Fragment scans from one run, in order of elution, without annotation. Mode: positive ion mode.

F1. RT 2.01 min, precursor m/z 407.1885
407.1897   100, 405.2486   4, 405.1903   8, 389.2142   5, 388.1928   5, 388.1609   5, 377.7058   6, 349.1783   8, 303.1393   5, 277.0930   5, 274.1161   9, 243.0758   8, 227.1202   4, 166.0852   5

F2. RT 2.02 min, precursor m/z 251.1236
251.1199   100, 242.0913   10, 234.1393   8, 233.1117   8, 233.0405   10, 232.0949   8, 231.1346   13, 224.0377   8, 223.1236   8, 189.0550   10, 179.1110   9, 177.0688   10, 138.0617   9, 117.0540   9

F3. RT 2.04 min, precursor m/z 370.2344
370.2334   100, 368.2279   23, 368.1983   19, 368.1409   31, 341.8133   11, 337.1333   11, 324.2307   17, 324.1968   11, 283.1694   11, 282.1808   14, 220.0962   11, 156.0782   28, 110.0687   29, 104.1106   10

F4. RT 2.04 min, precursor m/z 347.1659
347.1662   100, 345.1522   5, 345.1038   5, 331.1166   5, 330.1287   3, 314.1221   2, 313.1117   11, 293.0702   2, 195.0644   9, 185.0658   3, 177.0550   6, 162.0385   2, 149.0600   15, 123.0424   6

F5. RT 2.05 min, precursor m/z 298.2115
298.2084   100, 281.1407   19, 273.0471   16, 267.0802   16, 252.2111   17, 222.1005   16, 217.1244   15, 211.0985   17, 188.0703   38, 178.0527   18, 172.8905   20, 149.0578   34, 123.0507   17, 110.0701   23

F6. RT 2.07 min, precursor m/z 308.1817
308.1806   100, 285.1146   23, 273.1587   15, 273.1267   16, 246.1061   18, 235.1356   21, 209.1083   18, 197.1195   17, 137.0596   17, 136.0626   21, 123.0408   29, 120.0803   23, 107.0454   22, 96.0435   21

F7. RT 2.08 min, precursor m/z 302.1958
302.1954   100, 300.2630   11, 300.2022   7, 300.1602   14, 287.2090   5, 284.1127   7, 266.1762   8, 249.1648   5, 184.1303   6, 140.0670   5, 128.1039   5, 123.0428   5, 112.0751   16, 100.0737   5

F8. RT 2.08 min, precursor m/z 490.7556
488.2358   44, 417.7304   73, 317.1312   82, 299.1213   95, 282.1804   59, 281.1149   44, 196.0959   71, 185.1665   51, 181.0494   58, 159.1119   75, 147.0643   46, 135.0463   44, 129.0559   84, 85.0278   100

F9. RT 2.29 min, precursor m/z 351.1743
351.1790   38, 349.2089   56, 349.1319   31, 343.6513   11, 337.1134   11, 305.1847   11, 279.2156   13, 266.1456   13, 249.1380   17, 248.1389   100, 231.1162   11, 157.0982   12, 145.1028   10, 86.0976   15

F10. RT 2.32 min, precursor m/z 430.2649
430.2675   100, 428.2223   19, 428.1766   21, 413.2395   37, 411.2607   17, 411.1701   16, 410.1733   15, 396.2271   20, 395.2233   79, 177.1093   20, 133.0834   23, 113.0608   26, 89.0606   18, 87.0430   16

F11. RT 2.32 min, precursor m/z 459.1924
459.1949   100, 457.2255   21, 395.1076   8, 357.1716   11, 356.1669   79, 323.1820   10, 323.0905   13, 283.0836   8, 271.1168   8, 248.1451   9, 239.1139   9, 176.0531   12, 137.0613   9, 132.0508   8

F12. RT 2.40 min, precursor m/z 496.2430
496.2446   100, 494.2612   8, 494.1682   4, 493.2366   4, 477.2165   4, 408.1418   12, 352.0966   4, 351.0887   5, 350.1048   3, 268.0725   4, 230.1499   3, 175.0412   4, 149.0591   3, 134.0735   4

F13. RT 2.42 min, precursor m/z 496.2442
496.2438   100, 494.2511   9, 494.1815   9, 493.2345   8, 493.1854   11, 488.2429   7, 408.1336   14, 353.0419   7, 351.1804   8, 200.1271   8, 192.1028   7, 189.0968   7, 149.0585   7, 116.0682   8

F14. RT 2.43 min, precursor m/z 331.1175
331.1194   87, 329.1562   100, 314.1114   21, 313.1062   46, 295.1016   23, 290.1517   21, 283.1432   21, 200.0636   21, 165.0534   20, 161.0611   38, 150.0601   22, 149.0585   73, 130.0604   25, 123.0423   33

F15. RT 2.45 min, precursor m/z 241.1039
241.1015   100, 228.0817   17, 224.1354   28, 220.1368   16, 217.1470   15, 204.0357   15, 194.0906   23, 190.0761   14, 168.0539   16, 158.0462   13, 157.0463   14, 154.0762   14, 130.1013   17, 123.0808   13

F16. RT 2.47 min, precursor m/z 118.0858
118.0859   100, 105.2953   11

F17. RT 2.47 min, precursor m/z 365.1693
363.1798   20, 349.1991   13, 346.1087   13, 319.1263   100, 318.1147   12, 301.0960   13, 273.1180   53, 239.1380   13, 217.0829   13, 212.0970   13, 201.0503   13, 195.1147   16, 131.0826   13, 123.0408   14

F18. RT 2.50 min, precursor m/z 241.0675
241.0694   100, 220.7587   12, 220.0813   23, 218.1479   15, 217.1179   16, 212.1014   12, 211.0724   15, 206.0873   13, 204.0567   12, 182.0717   15, 181.0582   18, 174.0545   16, 128.0697   15, 107.0465   11

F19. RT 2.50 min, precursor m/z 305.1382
303.1833   22, 303.1522   18, 303.1223   31, 287.1286   43, 261.1175   20, 247.8366   18, 177.0904   19, 164.0695   19, 163.0762   58, 162.0548   22, 159.0981   18, 145.0646   22, 137.0595   23, 123.0415   100

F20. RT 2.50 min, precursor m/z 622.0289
622.0270   100, 620.2931   14, 607.1505   5, 601.1601   8, 591.1074   5, 540.0067   6, 476.0007   7, 466.1472   5, 398.0641   7, 393.9682   7, 356.1359   6, 334.0532   5, 217.0432   6, 188.0731   6

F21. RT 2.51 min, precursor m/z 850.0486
850.0456   20, 809.0101   16, 808.0026   100, 807.8885   6, 690.6988   4, 676.3827   4, 675.9811   8, 655.9898   4, 653.2609   6, 410.1288   4, 391.8519   4, 359.9398   5, 355.1743   5, 246.9212   7

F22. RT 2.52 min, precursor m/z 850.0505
850.0466   35, 846.2774   4, 810.0142   10, 809.0085   15, 807.9979   100, 807.8638   4, 675.9829   12, 496.1906   5, 495.1971   4, 451.9488   7, 431.9472   8, 426.2090   4, 317.9318   5, 300.8970   5

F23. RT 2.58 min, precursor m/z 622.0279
622.0301   100, 619.2983   8, 619.2145   5, 558.0262   6, 540.0145   10, 475.9951   7, 395.9673   5, 337.0954   5, 269.9337   5, 260.1370   6, 205.0988   11, 136.0752   6, 125.0595   5, 116.0676   7

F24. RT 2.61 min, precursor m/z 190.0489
190.0514   100, 186.0085   3, 177.1255   3, 174.1112   6, 172.0277   4, 167.9717   3, 167.0938   6, 163.0553   6, 162.0550   32, 145.1041   6, 144.0426   13

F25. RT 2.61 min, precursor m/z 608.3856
608.3850   100, 606.2089   14, 600.2610   13, 599.6247   10, 591.3640   26, 588.3260   12, 541.1418   11, 478.0875   10, 469.1969   15, 450.0934   13, 211.0866   12, 136.0765   12, 101.0746   10, 89.0603   28

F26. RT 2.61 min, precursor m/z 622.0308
622.0277   100, 619.3279   7, 606.2384   10, 540.0099   9, 421.2113   8, 306.1412   8, 288.9261   7, 288.1444   6, 273.1201   10, 205.0981   6, 159.0945   7, 157.0984   6, 146.0612   7, 136.0751   11

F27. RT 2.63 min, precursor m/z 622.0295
622.0265   100, 620.2652   7, 606.2518   10, 588.2467   10, 540.0079   11, 478.0040   10, 475.9850   7, 374.1740   7, 273.1223   19, 205.0948   12, 188.0711   10, 182.0863   14, 146.0574   22, 136.0768   8

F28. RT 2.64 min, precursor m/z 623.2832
621.2922   30, 620.2849   30, 606.2607   46, 606.2059   25, 588.2343   23, 540.0078   29, 419.1979   42, 347.1551   26, 306.1432   31, 273.1235   69, 205.0947   100, 188.0689   48, 146.0582   54, 136.0776   25

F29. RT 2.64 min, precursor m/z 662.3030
662.3043   100, 660.2656   29, 659.3206   31, 408.1448   35, 351.0869   33, 323.0837   26, 297.1148   31, 294.2174   26, 291.0647   18, 265.0759   22, 206.1185   57, 196.1008   17, 189.0873   18, 182.0773   17

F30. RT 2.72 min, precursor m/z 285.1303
285.1297   96, 261.1396   20, 246.8007   17, 240.1136   24, 240.0334   16, 239.1017   33, 225.0922   16, 184.1133   16, 182.9495   15, 173.0924   33, 147.0795   35, 133.0629   100, 121.0644   31, 120.0661   16

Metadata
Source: Mus musculus
Mass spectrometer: Bruker impact HD (Q-TOF)
Preparation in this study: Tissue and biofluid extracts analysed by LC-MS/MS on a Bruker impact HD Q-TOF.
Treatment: saline (vehicle control)
Time: embryonic day 17.5
Material: feces
Project: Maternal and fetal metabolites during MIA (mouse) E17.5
